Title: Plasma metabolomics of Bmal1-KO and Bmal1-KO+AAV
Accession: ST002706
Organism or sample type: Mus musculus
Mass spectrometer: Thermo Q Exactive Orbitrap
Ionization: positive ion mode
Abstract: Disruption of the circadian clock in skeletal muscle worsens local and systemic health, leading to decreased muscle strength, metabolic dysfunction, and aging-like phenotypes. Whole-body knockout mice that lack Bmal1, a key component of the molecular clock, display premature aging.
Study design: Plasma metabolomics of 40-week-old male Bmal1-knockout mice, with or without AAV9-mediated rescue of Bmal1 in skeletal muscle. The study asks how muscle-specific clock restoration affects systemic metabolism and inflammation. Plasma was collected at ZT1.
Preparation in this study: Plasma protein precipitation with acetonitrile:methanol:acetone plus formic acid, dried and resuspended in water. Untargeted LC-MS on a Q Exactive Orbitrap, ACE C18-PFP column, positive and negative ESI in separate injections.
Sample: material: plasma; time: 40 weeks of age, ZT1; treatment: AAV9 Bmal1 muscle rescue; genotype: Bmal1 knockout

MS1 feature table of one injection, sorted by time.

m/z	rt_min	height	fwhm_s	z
156.042	7.79	6.1e5	10	-
257.146	7.79	1.0e5	2	-
164.070	7.79	1.7e5	2	-
95.044	7.79	1.1e5	19	-
115.075	7.79	5.8e5	3	1
190.107	7.79	5.2e5	2	-
111.039	7.79	3.3e5	32	-
127.075	7.79	1.2e5	86	-
144.102	7.80	2.1e5	2	-
212.089	7.80	1.3e5	1	-
100.510	7.80	1.5e5	85	-
437.205	7.80	1.7e5	1	-
81.521	7.81	3.1e5	3	-
119.089	7.81	3.1e5	4	-
151.035	7.81	3.0e5	9	-
185.164	7.81	2.3e5	2	-
77.038	7.81	1.9e5	1	-
110.009	7.81	1.4e5	3	-
100.011	7.81	1.3e5	77	-
229.092	7.81	1.2e5	1	-
145.084	7.81	3.1e5	2	-
172.072	7.81	2.3e5	1	-
153.054	7.81	1.4e5	1	-
146.091	7.81	4.4e5	2	-
173.079	7.81	3.2e5	3	-
349.172	7.81	2.4e5	2	-
131.068	7.81	1.7e5	3	-
209.041	7.81	1.6e5	1	-
240.104	7.81	1.5e5	2	-
163.094	7.82	5.9e5	3	-
264.142	7.82	5.1e5	2	-
74.024	7.82	4.5e5	2	-
75.030	7.82	4.2e5	2	-
224.110	7.82	3.7e5	2	-
221.092	7.82	3.5e5	2	-
252.079	7.82	3.2e5	2	-
261.123	7.82	2.3e5	2	-
117.066	7.82	2.1e5	1	-
234.131	7.82	2.1e5	2	-
248.069	7.82	1.9e5	2	-
125.986	7.82	6.9e5	8	-
143.072	7.82	6.1e5	2	-
170.060	7.82	5.6e5	2	-
231.112	7.82	2.2e5	1	-
115.053	7.82	4.2e5	2	1
195.076	7.82	2.3e5	2	-
148.069	7.82	1.8e5	1	-
289.048	7.82	1.6e5	3	-
77.038	7.82	1.3e5	1	-
160.075	7.83	5.7e5	3	-
434.186	7.83	3.2e5	3	-
205.598	7.83	3.1e5	1	-
142.065	7.83	2.5e5	2	-
222.094	7.83	1.8e5	2	-
417.230	7.83	1.8e5	1	-
158.060	7.83	1.6e5	1	-
244.056	7.83	2.7e5	3	-
70.013	7.83	2.2e5	5	-
203.082	7.83	1.7e5	2	-
91.028	7.83	1.7e5	1	-
211.122	7.83	1.4e5	2	-
431.168	7.83	1.5e5	3	-
249.060	7.84	3.2e5	3	-
204.090	7.84	1.4e5	2	-
145.035	7.84	1.9e5	147	-
179.070	7.84	1.1e5	2	-
113.964	7.84	2.2e5	22	-
113.060	7.84	1.9e5	8	-
245.050	7.84	1.8e5	3	-
197.080	7.84	1.2e5	2	-
186.058	7.84	1.2e5	1	-
143.039	7.85	4.3e5	154	-
120.044	7.85	2.4e5	3	-
138.055	7.85	1.6e5	3	-
123.040	7.85	1.2e5	5	-
358.206	7.85	1.1e5	2	-
99.513	7.86	3.3e5	179	-
189.148	7.86	1.4e5	3	1
239.065	7.86	1.2e5	2	-
171.992	7.87	5.1e5	228	-
199.987	7.87	3.8e5	27	1
152.070	7.87	1.3e5	2	-
166.086	7.87	1.3e5	1	-
257.146	7.87	1.1e5	3	-
156.042	7.87	7.3e5	12	1
143.997	7.88	1.3e5	140	-
190.049	7.89	6.9e5	3	1
264.141	7.90	2.7e5	3	1
176.971	7.90	1.8e5	55	-
261.122	7.90	1.5e5	2	1
185.128	7.91	1.6e5	2	1
388.253	7.91	4.2e5	3	1
122.547	7.92	1.6e5	1	-
166.086	7.94	1.4e5	2	-
125.023	7.95	4.8e5	3	1
153.018	7.95	2.9e5	3	1
171.028	7.95	1.0e5	3	-
185.164	7.97	1.6e5	2	1
88.024	7.98	2.5e5	53	-
263.138	7.98	1.3e5	3	-
